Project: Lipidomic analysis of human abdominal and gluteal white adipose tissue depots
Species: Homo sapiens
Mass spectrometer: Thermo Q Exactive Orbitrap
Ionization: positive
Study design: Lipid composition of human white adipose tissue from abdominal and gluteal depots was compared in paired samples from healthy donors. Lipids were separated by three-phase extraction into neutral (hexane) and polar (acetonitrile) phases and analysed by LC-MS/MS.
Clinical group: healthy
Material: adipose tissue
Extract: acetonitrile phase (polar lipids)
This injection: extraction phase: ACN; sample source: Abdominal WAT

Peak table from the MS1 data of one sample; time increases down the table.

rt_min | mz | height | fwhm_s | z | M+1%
29.47 | 908.7909 | 5.2e4 | 29 | - | -
29.47 | 550.5117 | 5.1e4 | 32 | - | -
29.52 | 314.2779 | 8.2e4 | 641 | - | -
29.52 | 263.1649 | 5.2e4 | 21 | - | -
29.56 | 371.8856 | 6.5e4 | 609 | - | -
29.56 | 684.4911 | 6.2e4 | 64 | - | -
29.56 | 391.3419 | 5.7e4 | 42 | - | -
29.56 | 402.3587 | 5.4e4 | 61 | - | -
29.56 | 613.1842 | 5.2e4 | 43 | - | -
29.60 | 363.2536 | 1.2e5 | 563 | - | -
29.60 | 606.7885 | 1.1e5 | 337 | - | -
29.60 | 336.2389 | 6.3e4 | 287 | - | -
29.60 | 699.5978 | 5.0e4 | 19 | - | -
29.60 | 298.2463 | 5.0e4 | 53 | - | -
29.65 | 284.9620 | 3.1e5 | 401 | - | -
29.65 | 286.9589 | 2.8e5 | 404 | - | -
29.65 | 347.3164 | 6.3e4 | 32 | - | -
29.69 | 674.7759 | 9.5e4 | 343 | - | -
29.69 | 326.3426 | 6.7e4 | 284 | - | -
29.74 | 553.4609 | 1.6e5 | 422 | - | -
29.74 | 313.1628 | 5.2e4 | 27 | - | -
29.74 | 267.2324 | 4.9e4 | 19 | - | -
29.78 | 329.3614 | 5.4e4 | 32 | - | -
29.78 | 310.2378 | 5.3e4 | 24 | - | -
29.78 | 331.2248 | 5.2e4 | 19 | - | -
29.83 | 497.8323 | 7.7e4 | 442 | - | -
29.83 | 879.7478 | 5.8e4 | 69 | - | -
29.83 | 307.1905 | 5.0e4 | 48 | - | -
29.83 | 405.2645 | 4.6e4 | 42 | - | -
29.87 | 350.0643 | 6.0e4 | 45 | - | -
29.87 | 270.3163 | 5.9e4 | 19 | - | -
29.87 | 276.8791 | 5.4e4 | 64 | - | -
29.91 | 893.8011 | 8.0e4 | 586 | - | -
29.91 | 408.9176 | 5.8e4 | 72 | - | -
29.96 | 330.0092 | 1.4e5 | 612 | - | -
29.96 | 475.4160 | 6.7e4 | 40 | - | -
29.96 | 270.2148 | 6.3e4 | 51 | - | -
29.96 | 460.2936 | 5.8e4 | 59 | - | -
29.96 | 251.1260 | 4.9e4 | 19 | - | -
30.00 | 659.2888 | 1.7e5 | 351 | - | -
30.00 | 835.7727 | 5.8e4 | 37 | - | -
30.00 | 325.2723 | 4.9e4 | 21 | - | -
30.05 | 268.2125 | 1.0e5 | 1264 | - | -
30.05 | 265.1422 | 5.2e4 | 24 | - | -
30.09 | 401.2185 | 1.2e5 | 524 | - | -
30.14 | 838.7508 | 1.5e5 | 788 | - | -
30.14 | 385.2358 | 1.4e5 | 646 | - | -
30.14 | 865.7702 | 1.2e5 | 938 | - | -
30.14 | 478.9285 | 9.2e4 | 375 | - | -
30.14 | 268.1996 | 9.0e4 | 946 | - | -
30.14 | 299.2224 | 6.9e4 | 732 | - | -
30.14 | 504.3209 | 6.3e4 | 80 | - | -
30.14 | 627.2373 | 5.9e4 | 48 | - | -
30.14 | 664.8882 | 5.7e4 | 50 | - | -
30.14 | 306.2434 | 5.6e4 | 67 | - | -
30.14 | 593.5997 | 5.5e4 | 40 | - | -
30.18 | 646.3815 | 3.3e5 | 796 | - | -
30.18 | 349.0609 | 2.5e5 | 646 | - | -
30.18 | 255.2325 | 1.4e5 | 676 | - | -
30.18 | 846.4864 | 7.3e4 | 547 | - | -
30.18 | 311.2952 | 7.2e4 | 40 | - | -
30.18 | 267.1210 | 6.2e4 | 42 | - | -
30.18 | 357.2043 | 6.0e4 | 27 | - | -
30.18 | 341.2329 | 5.7e4 | 149 | - | -
30.18 | 862.7519 | 5.7e4 | 32 | - | -
30.18 | 336.2388 | 5.5e4 | 45 | - | -
30.18 | 601.5246 | 4.4e4 | 16 | - | -
30.22 | 420.3200 | 1.6e5 | 564 | - | -
30.22 | 344.8665 | 1.6e5 | 513 | - | -
30.22 | 253.1805 | 1.3e5 | 173 | - | -
30.22 | 270.2798 | 1.2e5 | 415 | - | -
30.22 | 356.3895 | 5.8e4 | 29 | - | -
30.22 | 391.3418 | 5.6e4 | 43 | - | -
30.22 | 317.3056 | 5.2e4 | 37 | - | -
30.22 | 349.2372 | 5.0e4 | 11 | - | -
30.27 | 410.8573 | 4.9e5 | 521 | - | -
30.27 | 412.8543 | 3.2e5 | 510 | - | -
30.27 | 354.2858 | 2.2e5 | 1705 | - | -
30.27 | 293.2115 | 1.3e5 | 1376 | - | -
30.27 | 672.7790 | 1.0e5 | 348 | - | -
30.27 | 699.7979 | 9.3e4 | 636 | - | -
30.27 | 769.7824 | 6.9e4 | 48 | - | -
30.27 | 837.7370 | 6.7e4 | 19 | - | -
30.27 | 255.1962 | 5.8e4 | 37 | - | -
30.31 | 767.7854 | 7.8e4 | 255 | - | -
30.31 | 300.1142 | 5.9e4 | 35 | - | -
30.36 | 464.3750 | 5.6e4 | 27 | - | -
30.40 | 347.3163 | 5.0e4 | 29 | - | -
30.40 | 331.2250 | 4.7e4 | 16 | - | -
30.45 | 628.5000 | 1.1e5 | 652 | - | -
30.45 | 363.1723 | 7.2e4 | 61 | - | -
30.45 | 675.4162 | 6.7e4 | 106 | - | -
30.45 | 353.9016 | 6.4e4 | 112 | - | -
30.45 | 473.3256 | 5.2e4 | 16 | - | -
30.45 | 430.2662 | 5.0e4 | 37 | - | -
30.49 | 658.5118 | 1.6e5 | 1347 | - | -
30.49 | 344.2994 | 5.7e4 | 21 | - | -
30.49 | 803.5440 | 5.2e4 | 19 | - | -
30.54 | 584.5262 | 8.2e4 | 697 | - | -
30.54 | 981.7766 | 7.9e4 | 144 | - | -
